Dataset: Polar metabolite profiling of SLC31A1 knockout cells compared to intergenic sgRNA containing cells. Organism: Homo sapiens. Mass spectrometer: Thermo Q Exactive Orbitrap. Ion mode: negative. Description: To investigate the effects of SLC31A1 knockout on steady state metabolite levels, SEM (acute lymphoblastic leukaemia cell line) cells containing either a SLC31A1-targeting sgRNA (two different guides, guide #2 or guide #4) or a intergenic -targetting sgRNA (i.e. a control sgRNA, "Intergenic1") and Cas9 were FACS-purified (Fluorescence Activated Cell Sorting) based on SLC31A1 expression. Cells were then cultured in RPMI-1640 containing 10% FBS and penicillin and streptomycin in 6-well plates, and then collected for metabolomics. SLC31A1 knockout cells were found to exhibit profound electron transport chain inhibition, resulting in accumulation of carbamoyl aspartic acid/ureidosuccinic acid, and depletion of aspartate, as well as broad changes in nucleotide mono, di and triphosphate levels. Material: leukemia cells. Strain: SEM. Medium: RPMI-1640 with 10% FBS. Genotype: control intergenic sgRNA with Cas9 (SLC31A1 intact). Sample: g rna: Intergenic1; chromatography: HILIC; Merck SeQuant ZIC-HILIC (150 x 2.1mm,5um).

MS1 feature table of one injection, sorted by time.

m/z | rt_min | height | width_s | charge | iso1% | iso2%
292.067 | 9.89 | 7.2e5 | 15 | - | - | -
146.040 | 9.89 | 6.6e5 | 10 | - | - | -
308.079 | 9.89 | 5.2e5 | 9 | - | - | -
301.057 | 9.89 | 4.8e5 | 71 | - | - | -
115.040 | 9.89 | 3.7e5 | 15 | - | - | -
152.012 | 9.89 | 2.8e5 | 10 | - | - | -
313.056 | 9.89 | 2.5e5 | 55 | - | - | -
156.030 | 9.89 | 2.1e5 | 11 | - | - | -
170.046 | 9.89 | 2.0e5 | 24 | - | - | -
109.029 | 9.89 | 1.7e5 | 41 | - | - | -
268.046 | 9.89 | 1.7e5 | 44 | - | - | -
169.051 | 9.89 | 1.7e5 | 39 | - | - | -
319.067 | 9.91 | 2.0e6 | 21 | - | - | -
273.025 | 9.91 | 1.5e6 | 24 | 1 | 13 | -
377.073 | 9.91 | 1.1e6 | 32 | - | - | -
348.094 | 9.91 | 5.5e5 | 16 | - | - | -
202.036 | 9.91 | 4.6e5 | 16 | - | - | -
306.064 | 9.91 | 3.7e5 | 9 | - | - | -
243.051 | 9.91 | 3.3e5 | 47 | - | - | -
172.025 | 9.91 | 2.4e5 | 14 | - | - | -
331.031 | 9.91 | 2.4e5 | 32 | - | - | -
153.990 | 9.91 | 2.2e5 | 6 | - | - | -
251.020 | 9.91 | 1.7e5 | 10 | - | - | -
186.041 | 9.91 | 1.7e5 | 16 | - | - | -
262.057 | 9.93 | 1.3e6 | 11 | - | - | -
234.062 | 9.93 | 1.3e6 | 21 | - | - | -
393.067 | 9.93 | 1.0e6 | 43 | 1 | 21 | -
159.030 | 9.93 | 9.9e5 | 14 | - | - | -
403.052 | 9.93 | 7.5e5 | 13 | - | - | -
239.020 | 9.93 | 4.7e5 | 15 | - | - | -
114.020 | 9.93 | 4.0e5 | 23 | - | - | -
328.067 | 9.93 | 2.4e5 | 36 | - | - | -
252.015 | 9.93 | 2.2e5 | 26 | - | - | -
116.035 | 9.93 | 2.2e5 | 44 | - | - | -
361.041 | 9.93 | 1.8e5 | 25 | - | - | -
340.068 | 9.93 | 1.8e5 | 55 | - | - | -
112.040 | 9.93 | 1.7e5 | 6 | - | - | -
131.035 | 9.94 | 7.6e5 | 17 | - | - | -
181.014 | 9.94 | 5.4e5 | 56 | - | - | -
271.057 | 9.94 | 4.4e5 | 14 | - | - | -
253.056 | 9.94 | 2.4e5 | 13 | - | - | -
197.999 | 9.94 | 2.3e5 | 55 | - | - | -
397.099 | 9.94 | 2.3e5 | 22 | - | - | -
335.080 | 9.94 | 2.0e5 | 21 | - | - | -
220.083 | 9.94 | 1.8e5 | 12 | - | - | -
167.989 | 9.94 | 1.6e5 | 75 | - | - | -
686.125 | 9.98 | 3.0e5 | 12 | - | - | -
300.049 | 9.98 | 2.2e5 | 8 | - | - | -
326.110 | 9.98 | 2.1e5 | 26 | - | - | -
160.062 | 9.98 | 1.7e5 | 5 | - | - | -
248.049 | 10.00 | 1.1e6 | 13 | 1 | 15 | -
232.046 | 10.00 | 5.7e5 | 15 | - | - | -
238.036 | 10.00 | 1.7e5 | 18 | - | - | -
137.041 | 10.02 | 1.1e6 | 10 | - | - | -
289.056 | 10.04 | 1.4e6 | 82 | 1 | 16 | -
447.058 | 10.04 | 1.2e6 | 8 | - | - | -
465.069 | 10.04 | 6.2e5 | 12 | - | - | -
345.047 | 10.04 | 4.9e5 | 81 | - | - | -
374.086 | 10.04 | 3.0e5 | 12 | - | - | -
446.062 | 10.04 | 2.4e5 | 8 | - | - | -
135.971 | 10.04 | 1.7e5 | 71 | - | - | -
460.078 | 10.04 | 1.6e5 | 12 | - | - | -
506.058 | 10.06 | 2.1e6 | 13 | 1 | 19 | 9
365.053 | 10.06 | 2.0e6 | 13 | 1 | 17 | -
363.037 | 10.06 | 1.4e6 | 13 | 1 | 13 | -
461.074 | 10.06 | 7.2e5 | 12 | - | - | -
75.011 | 10.06 | 5.1e5 | 8 | - | - | -
364.057 | 10.06 | 5.0e5 | 13 | - | - | -
294.993 | 10.06 | 4.6e5 | 12 | - | - | -
362.054 | 10.06 | 4.4e5 | 10 | - | - | -
333.028 | 10.06 | 3.9e5 | 12 | - | - | -
362.041 | 10.06 | 3.2e5 | 13 | - | - | -
493.064 | 10.06 | 3.0e5 | 13 | - | - | -
74.991 | 10.06 | 2.9e5 | 9 | - | - | -
154.003 | 10.06 | 2.2e5 | 17 | - | - | -
75.006 | 10.06 | 2.1e5 | 10 | - | - | -
525.036 | 10.06 | 2.0e5 | 13 | - | - | -
118.051 | 10.06 | 2.0e5 | 14 | - | - | -
215.056 | 10.06 | 1.9e5 | 43 | - | - | -
489.069 | 10.06 | 1.9e5 | 7 | - | - | -
390.036 | 10.08 | 1.1e6 | 8 | - | - | -
502.980 | 10.08 | 9.8e5 | 8 | 1 | 26 | -
72.993 | 10.08 | 7.4e5 | 13 | - | - | -
213.001 | 10.08 | 4.2e5 | 13 | - | - | -
75.011 | 10.08 | 3.5e5 | 8 | - | - | -
144.030 | 10.08 | 3.0e5 | 16 | - | - | -
599.020 | 10.08 | 2.9e5 | 6 | - | - | -
412.034 | 10.08 | 2.8e5 | 10 | - | - | -
477.069 | 10.08 | 2.4e5 | 14 | - | - | -
134.975 | 10.08 | 2.0e5 | 12 | - | - | -
435.059 | 10.08 | 1.9e5 | 14 | - | - | -
405.029 | 10.10 | 1.1e6 | 12 | - | - | -
118.998 | 10.10 | 6.9e5 | 13 | - | - | -
406.992 | 10.10 | 3.5e5 | 8 | - | - | -
383.047 | 10.10 | 3.1e5 | 9 | - | - | -
124.040 | 10.10 | 2.5e5 | 31 | - | - | -
405.016 | 10.10 | 1.8e5 | 7 | - | - | -
717.067 | 10.10 | 1.7e5 | 7 | - | - | -
221.030 | 10.12 | 1.6e6 | 32 | - | - | -
230.031 | 10.12 | 9.5e5 | 13 | - | - | -
332.062 | 10.12 | 6.3e5 | 33 | - | - | -
126.020 | 10.12 | 5.7e5 | 23 | - | - | -
566.114 | 10.12 | 3.1e5 | 12 | - | - | -
364.069 | 10.14 | 1.8e6 | 9 | - | - | -
319.031 | 10.14 | 1.8e6 | 13 | 1 | 13 | -
168.030 | 10.14 | 6.4e5 | 18 | - | - | -
363.073 | 10.14 | 5.4e5 | 9 | - | - | -
354.047 | 10.14 | 1.9e5 | 17 | - | - | -
304.068 | 10.16 | 2.3e6 | 16 | 1 | 14 | -
427.010 | 10.16 | 2.1e5 | 10 | - | - | -
444.078 | 10.16 | 1.8e5 | 25 | - | - | -
385.041 | 10.16 | 1.6e5 | 25 | - | - | -
125.024 | 10.18 | 1.7e6 | 13 | 1 | 7 | -
264.072 | 10.18 | 1.5e6 | 29 | - | - | -
97.029 | 10.18 | 3.7e5 | 14 | - | - | -
440.113 | 10.18 | 2.7e5 | 51 | - | - | -
291.083 | 10.18 | 2.2e5 | 24 | - | - | -
294.083 | 10.18 | 1.9e5 | 33 | - | - | -
378.066 | 10.18 | 1.7e5 | 6 | - | - | -
442.120 | 10.19 | 3.6e5 | 12 | - | - | -
285.025 | 10.21 | 6.4e5 | 23 | - | - | -
160.025 | 10.21 | 5.6e5 | 12 | - | - | -
88.040 | 10.21 | 5.2e5 | 13 | - | - | -
176.056 | 10.21 | 4.8e5 | 17 | - | - | -
303.072 | 10.21 | 3.6e5 | 23 | - | - | -
123.045 | 10.21 | 2.0e5 | 18 | - | - | -
398.019 | 10.21 | 1.9e5 | 18 | - | - | -
203.067 | 10.21 | 1.7e5 | 9 | - | - | -
223.046 | 10.23 | 2.3e6 | 9 | 1 | 8 | -
119.035 | 10.23 | 1.8e6 | 10 | - | - | -
439.109 | 10.23 | 1.7e6 | 46 | - | - | -
329.052 | 10.23 | 1.3e6 | 18 | 1 | 12 | -
256.046 | 10.23 | 7.5e5 | 13 | - | - | -
414.068 | 10.23 | 6.9e5 | 35 | 1 | 23 | -
220.046 | 10.23 | 4.7e5 | 16 | - | - | -
307.031 | 10.23 | 4.6e5 | 23 | - | - | -
356.062 | 10.23 | 3.6e5 | 20 | - | - | -
308.079 | 10.23 | 2.2e5 | 16 | - | - | -
265.076 | 10.23 | 2.1e5 | 24 | - | - | -
234.026 | 10.23 | 1.9e5 | 13 | - | - | -
164.049 | 10.23 | 1.9e5 | 14 | - | - | -
164.064 | 10.23 | 1.7e5 | 10 | - | - | -
133.014 | 10.25 | 2.0e6 | 8 | - | - | -
375.074 | 10.25 | 1.4e6 | 13 | 1 | 16 | -
204.051 | 10.25 | 7.6e5 | 12 | - | - | -
248.077 | 10.25 | 6.0e5 | 17 | - | - | -
359.062 | 10.25 | 5.3e5 | 27 | - | - | -
353.073 | 10.25 | 5.0e5 | 20 | - | - | -
395.083 | 10.25 | 4.1e5 | 26 | - | - | -
374.078 | 10.25 | 3.9e5 | 9 | - | - | -
237.061 | 10.25 | 2.9e5 | 18 | - | - | -
237.004 | 10.25 | 2.8e5 | 20 | - | - | -
145.051 | 10.25 | 2.6e5 | 16 | - | - | -
111.045 | 10.25 | 2.4e5 | 22 | - | - | -
153.990 | 10.25 | 2.1e5 | 24 | - | - | -
337.106 | 10.27 | 8.1e5 | 15 | 1 | 18 | -
276.072 | 10.27 | 6.5e5 | 21 | - | - | -
246.062 | 10.27 | 5.0e5 | 41 | - | - | -
302.534 | 10.27 | 4.3e5 | 10 | - | - | -
469.120 | 10.27 | 2.9e5 | 13 | - | - | -
254.031 | 10.27 | 2.8e5 | 21 | - | - | -
248.973 | 10.27 | 2.6e5 | 393 | - | - | -
338.090 | 10.27 | 2.5e5 | 16 | - | - | -
198.060 | 10.27 | 2.5e5 | 63 | - | - | -
336.110 | 10.27 | 2.3e5 | 16 | - | - | -
300.073 | 10.27 | 1.7e5 | 17 | - | - | -
373.078 | 10.27 | 1.7e5 | 14 | - | - | -
357.047 | 10.29 | 1.2e6 | 18 | 1 | 16 | -
272.041 | 10.29 | 4.2e5 | 50 | - | - | -
186.038 | 10.29 | 3.4e5 | 14 | - | - | -
98.025 | 10.29 | 3.2e5 | 25 | - | - | -
322.078 | 10.29 | 3.2e5 | 18 | - | - | -
348.057 | 10.29 | 2.9e5 | 15 | - | - | -
613.143 | 10.29 | 2.3e5 | 12 | - | - | -
322.067 | 10.29 | 2.1e5 | 14 | - | - | -
288.044 | 10.29 | 1.7e5 | 20 | - | - | -
73.029 | 10.31 | 5.2e5 | 12 | - | - | -
336.074 | 10.31 | 4.2e5 | 8 | - | - | -
351.103 | 10.31 | 4.1e5 | 12 | - | - | -
268.030 | 10.31 | 3.2e5 | 16 | - | - | -
279.072 | 10.31 | 2.3e5 | 17 | - | - | -
236.049 | 10.31 | 2.0e5 | 9 | - | - | -
628.059 | 10.31 | 1.9e5 | 8 | - | - | -
206.031 | 10.31 | 1.7e5 | 22 | - | - | -
257.030 | 10.33 | 5.7e5 | 18 | - | - | -
219.015 | 10.33 | 5.7e5 | 13 | - | - | -
286.057 | 10.33 | 4.4e5 | 18 | - | - | -
163.031 | 10.33 | 2.2e5 | 14 | - | - | -
375.093 | 10.33 | 2.0e5 | 20 | - | - | -
406.099 | 10.33 | 2.0e5 | 16 | - | - | -
218.039 | 10.33 | 1.9e5 | 23 | - | - | -
453.089 | 10.33 | 1.8e5 | 17 | - | - | -
319.048 | 10.33 | 1.7e5 | 6 | - | - | -
368.063 | 10.33 | 1.7e5 | 37 | - | - | -
154.996 | 10.33 | 1.7e5 | 22 | - | - | -
287.041 | 10.35 | 1.2e6 | 25 | - | - | -
321.064 | 10.35 | 1.1e6 | 14 | - | - | -
400.069 | 10.35 | 4.0e5 | 9 | - | - | -
435.095 | 10.35 | 3.7e5 | 13 | - | - | -
202.072 | 10.35 | 3.4e5 | 20 | - | - | -
163.017 | 10.35 | 3.1e5 | 7 | - | - | -
163.032 | 10.35 | 2.9e5 | 8 | - | - | -
386.073 | 10.35 | 1.7e5 | 37 | - | - | -
447.078 | 10.35 | 1.7e5 | 32 | - | - | -
290.052 | 10.37 | 9.8e5 | 16 | 1 | 33 | -
228.015 | 10.37 | 7.0e5 | 13 | - | - | -
423.078 | 10.37 | 6.8e5 | 18 | - | - | -
165.029 | 10.37 | 6.5e5 | 13 | - | - | -
346.078 | 10.37 | 3.6e5 | 15 | - | - | -
337.058 | 10.37 | 3.5e5 | 12 | - | - | -
264.044 | 10.37 | 1.7e5 | 15 | - | - | -
428.064 | 10.37 | 1.7e5 | 15 | - | - | -
307.067 | 10.39 | 1.8e6 | 17 | - | - | -
163.017 | 10.39 | 2.6e5 | 23 | - | - | -
362.073 | 10.39 | 1.7e5 | 36 | - | - | -
398.073 | 10.39 | 1.7e5 | 12 | - | - | -
217.035 | 10.41 | 1.8e6 | 25 | - | - | -
316.068 | 10.41 | 1.2e6 | 12 | 1 | 14 | -
280.067 | 10.41 | 1.0e6 | 9 | - | - | -
233.030 | 10.41 | 9.7e5 | 42 | - | - | -
197.978 | 10.41 | 5.8e5 | 75 | - | - | -
291.072 | 10.41 | 4.6e5 | 10 | - | - | -
225.041 | 10.41 | 4.4e5 | 15 | - | - | -
185.046 | 10.41 | 3.5e5 | 58 | - | - | -
218.067 | 10.41 | 3.0e5 | 13 | - | - | -
197.914 | 10.41 | 2.4e5 | 14 | - | - | -
206.067 | 10.41 | 1.9e5 | 29 | - | - | -
363.057 | 10.42 | 1.1e6 | 13 | 1 | 16 | -
252.072 | 10.42 | 1.1e6 | 14 | - | - | -
250.057 | 10.42 | 7.9e5 | 24 | - | - | -
351.074 | 10.42 | 2.9e5 | 15 | - | - | -
153.990 | 10.42 | 2.3e5 | 18 | - | - | -
253.035 | 10.42 | 2.2e5 | 78 | - | - | -
218.031 | 10.42 | 1.9e5 | 36 | - | - | -
426.955 | 10.42 | 1.8e5 | 46 | - | - | -
263.041 | 10.44 | 1.5e6 | 50 | - | - | -
341.073 | 10.44 | 8.0e5 | 24 | - | - | -
87.009 | 10.44 | 6.8e5 | 78 | - | - | -
113.024 | 10.44 | 5.9e5 | 13 | - | - | -
209.030 | 10.44 | 2.5e5 | 9 | - | - | -
111.009 | 10.46 | 5.8e5 | 15 | - | - | -
197.977 | 10.46 | 5.7e5 | 72 | - | - | -
193.014 | 10.46 | 5.3e5 | 12 | - | - | -
311.062 | 10.46 | 4.6e5 | 16 | - | - | -
166.015 | 10.46 | 3.7e5 | 16 | - | - | -
444.059 | 10.46 | 3.1e5 | 7 | 1 | 36 | -
380.064 | 10.46 | 2.2e5 | 20 | - | - | -
173.009 | 10.48 | 1.8e6 | 9 | - | - | -
189.041 | 10.48 | 7.7e5 | 12 | - | - | -
131.035 | 10.48 | 3.9e5 | 10 | - | - | -
154.003 | 10.48 | 2.1e5 | 24 | - | - | -
385.061 | 10.48 | 1.7e5 | 20 | - | - | -
381.048 | 10.50 | 5.3e5 | 20 | - | - | -
602.987 | 10.50 | 2.5e5 | 18 | - | - | -
107.999 | 10.50 | 2.2e5 | 60 | - | - | -
277.020 | 10.50 | 2.0e5 | 15 | - | - | -
197.979 | 10.52 | 5.6e5 | 39 | - | - | -
243.014 | 10.52 | 3.9e5 | 22 | - | - | -
463.053 | 10.52 | 3.3e5 | 24 | - | - | -
393.048 | 10.52 | 3.3e5 | 10 | - | - | -
425.039 | 10.52 | 2.9e5 | 8 | - | - | -
481.064 | 10.52 | 2.3e5 | 14 | - | - | -
437.037 | 10.52 | 1.9e5 | 7 | - | - | -
177.041 | 10.54 | 1.4e6 | 22 | 1 | 10 | -
350.090 | 10.54 | 3.7e5 | 15 | - | - | -
407.028 | 10.56 | 6.2e5 | 15 | - | - | -
149.028 | 10.56 | 2.0e5 | 9 | - | - | -
215.067 | 10.56 | 1.9e5 | 9 | - | - | -
197.911 | 10.56 | 1.9e5 | 23 | - | - | -
384.057 | 10.58 | 1.0e6 | 20 | - | - | -
76.012 | 10.58 | 7.1e5 | 13 | - | - | -
409.043 | 10.58 | 5.3e5 | 9 | - | - | -
497.058 | 10.58 | 3.1e5 | 12 | - | - | -
207.004 | 10.58 | 2.7e5 | 8 | - | - | -
438.982 | 10.60 | 2.1e6 | 9 | 1 | 17 | -
260.041 | 10.60 | 7.6e5 | 18 | - | - | -
118.998 | 10.60 | 6.9e5 | 13 | - | - | -
282.083 | 10.60 | 5.7e5 | 12 | - | - | -
459.001 | 10.60 | 4.2e5 | 15 | - | - | -
266.998 | 10.60 | 3.5e5 | 16 | - | - | -
452.993 | 10.60 | 2.9e5 | 12 | - | - | -
236.078 | 10.60 | 2.0e5 | 39 | - | - | -
75.011 | 10.60 | 1.9e5 | 12 | - | - | -
394.992 | 10.60 | 1.7e5 | 18 | - | - | -
437.019 | 10.62 | 1.9e6 | 13 | 1 | 17 | -
456.993 | 10.62 | 1.2e6 | 10 | 1 | 20 | -
534.969 | 10.62 | 7.9e5 | 9 | 1 | 21 | -
228.996 | 10.62 | 7.7e5 | 16 | - | - | -
310.988 | 10.62 | 3.8e5 | 15 | - | - | -
647.006 | 10.62 | 3.6e5 | 8 | - | - | -
77.013 | 10.62 | 2.7e5 | 14 | - | - | -
437.006 | 10.62 | 2.6e5 | 10 | - | - | -
189.021 | 10.62 | 2.2e5 | 15 | - | - | -
118.051 | 10.64 | 4.0e5 | 14 | - | - | -
480.982 | 10.64 | 1.7e5 | 12 | - | - | -
419.047 | 10.66 | 5.8e5 | 13 | - | - | -
509.059 | 10.66 | 1.9e5 | 22 | - | - | -
459.905 | 10.66 | 1.8e5 | 29 | - | - | -
215.020 | 10.67 | 2.3e6 | 10 | 1 | 9 | -
453.993 | 10.67 | 4.6e5 | 13 | - | - | -
413.057 | 10.67 | 2.3e5 | 7 | - | - | -
97.029 | 10.69 | 4.5e5 | 12 | - | - | -
312.094 | 10.69 | 4.0e5 | 20 | - | - | -
251.041 | 10.71 | 1.1e6 | 31 | - | - | -
220.046 | 10.71 | 3.0e5 | 12 | - | - | -
307.067 | 10.73 | 2.2e6 | 10 | 1 | 12 | -
302.052 | 10.73 | 8.6e5 | 14 | 1 | 14 | -
373.041 | 10.73 | 4.4e5 | 9 | - | - | -
288.917 | 10.73 | 3.5e5 | 36 | - | - | -
230.067 | 10.73 | 3.2e5 | 14 | - | - | -
241.035 | 10.73 | 3.2e5 | 16 | - | - | -
276.044 | 10.73 | 2.8e5 | 13 | - | - | -
335.026 | 10.73 | 1.9e5 | 13 | - | - | -
172.025 | 10.73 | 1.6e5 | 24 | - | - | -
385.026 | 10.75 | 6.6e5 | 10 | - | - | -
225.004 | 10.75 | 3.9e5 | 9 | - | - | -
88.988 | 10.75 | 2.8e5 | 68 | - | - | -
154.981 | 10.75 | 2.4e5 | 16 | - | - | -
254.031 | 10.75 | 1.8e5 | 16 | - | - | -
286.919 | 10.77 | 6.3e5 | 81 | - | - | -
196.025 | 10.77 | 3.7e5 | 12 | - | - | -
407.008 | 10.77 | 3.4e5 | 12 | - | - | -
349.041 | 10.77 | 2.4e5 | 14 | - | - | -
394.977 | 10.77 | 1.8e5 | 27 | - | - | -
321.027 | 10.79 | 1.6e6 | 27 | 1 | 12 | -
407.083 | 10.79 | 9.1e5 | 21 | - | - | -
337.041 | 10.79 | 5.0e5 | 14 | - | - | -
198.986 | 10.81 | 6.5e5 | 61 | - | - | -
320.031 | 10.81 | 4.3e5 | 25 | - | - | -
280.978 | 10.81 | 4.2e5 | 14 | - | - | -
306.083 | 10.81 | 3.1e5 | 15 | - | - | -
253.056 | 10.81 | 3.0e5 | 13 | - | - | -
449.038 | 10.81 | 2.7e5 | 27 | - | - | -
572.977 | 10.81 | 1.6e5 | 18 | - | - | -
333.059 | 10.83 | 5.3e5 | 9 | - | - | -
131.035 | 10.83 | 4.9e5 | 14 | - | - | -
133.008 | 10.83 | 3.1e5 | 10 | - | - | -
131.015 | 10.83 | 2.2e5 | 6 | - | - | -
96.970 | 10.85 | 7.2e5 | 25 | - | - | -
347.002 | 10.85 | 4.2e5 | 10 | - | - | -
270.062 | 10.85 | 2.8e5 | 18 | - | - | -
306.047 | 10.85 | 2.3e5 | 14 | - | - | -
336.057 | 10.85 | 1.9e5 | 31 | - | - | -
355.016 | 10.87 | 2.4e6 | 14 | 1 | 13 | -
168.991 | 10.87 | 1.1e6 | 10 | - | - | -
71.014 | 10.87 | 6.6e5 | 6 | - | - | -
290.020 | 10.87 | 5.5e5 | 15 | - | - | -
246.030 | 10.87 | 5.5e5 | 9 | - | - | -
88.988 | 10.87 | 5.4e5 | 15 | - | - | -
376.998 | 10.87 | 5.4e5 | 9 | - | - | -
218.035 | 10.87 | 4.8e5 | 12 | - | - | -
285.025 | 10.87 | 4.0e5 | 23 | - | - | -
506.059 | 10.87 | 3.7e5 | 13 | - | - | -
248.041 | 10.87 | 3.6e5 | 17 | - | - | -
378.961 | 10.87 | 2.7e5 | 12 | - | - | -
586.984 | 10.87 | 2.3e5 | 12 | - | - | -
90.752 | 10.87 | 2.1e5 | 10 | - | - | -
115.076 | 10.87 | 1.7e5 | 70 | - | - | -
430.043 | 10.87 | 1.7e5 | 9 | - | - | -
291.016 | 10.89 | 2.4e6 | 13 | 1 | 10 | -
219.032 | 10.89 | 2.3e6 | 12 | 1 | 10 | -
247.027 | 10.89 | 2.1e6 | 12 | 1 | 10 | -
348.026 | 10.89 | 1.7e6 | 15 | - | - | -
474.949 | 10.89 | 1.0e6 | 10 | 1 | 28 | -
352.982 | 10.89 | 8.6e5 | 10 | - | - | -
365.053 | 10.89 | 7.7e5 | 10 | - | - | -
556.974 | 10.89 | 7.6e5 | 8 | - | - | -
275.021 | 10.89 | 7.5e5 | 8 | - | - | -
127.004 | 10.89 | 3.7e5 | 36 | - | - | -
313.020 | 10.89 | 3.4e5 | 21 | - | - | -
244.046 | 10.89 | 3.2e5 | 17 | - | - | -
382.993 | 10.89 | 2.9e5 | 12 | - | - | -
430.959 | 10.89 | 2.8e5 | 9 | - | - | -
324.987 | 10.89 | 2.7e5 | 15 | - | - | -
336.094 | 10.89 | 1.9e5 | 12 | - | - | -
101.005 | 10.89 | 1.7e5 | 8 | - | - | -
258.025 | 10.89 | 1.7e5 | 14 | - | - | -
444.063 | 10.89 | 1.7e5 | 12 | - | - | -
253.002 | 10.89 | 1.7e5 | 8 | - | - | -
408.087 | 10.89 | 1.6e5 | 16 | - | - | -
161.046 | 10.91 | 1.8e6 | 13 | 1 | 8 | -
305.032 | 10.91 | 5.1e5 | 10 | - | - | -
437.038 | 10.91 | 4.2e5 | 12 | - | - | -
72.993 | 10.91 | 4.1e5 | 17 | - | - | -
274.025 | 10.91 | 2.6e5 | 8 | - | - | -
140.983 | 10.91 | 2.3e5 | 13 | - | - | -
706.975 | 10.91 | 2.1e5 | 14 | - | - | -
364.057 | 10.91 | 1.7e5 | 9 | - | - | -
408.971 | 10.93 | 3.8e5 | 16 | - | - | -
306.064 | 10.93 | 1.6e5 | 10 | - | - | -
236.041 | 10.94 | 2.0e6 | 10 | 1 | 7 | -
421.042 | 10.94 | 1.9e6 | 9 | - | - | -
378.049 | 10.94 | 8.8e5 | 9 | 1 | 18 | -
237.025 | 10.94 | 8.7e5 | 17 | - | - | -
579.066 | 10.94 | 3.6e5 | 13 | - | - | -
375.057 | 10.94 | 3.6e5 | 24 | - | - | -
456.008 | 10.94 | 3.0e5 | 9 | - | - | -
133.054 | 10.94 | 2.0e5 | 10 | - | - | -
78.959 | 10.94 | 1.9e5 | 25 | - | - | -
705.972 | 10.96 | 5.5e5 | 13 | - | - | -
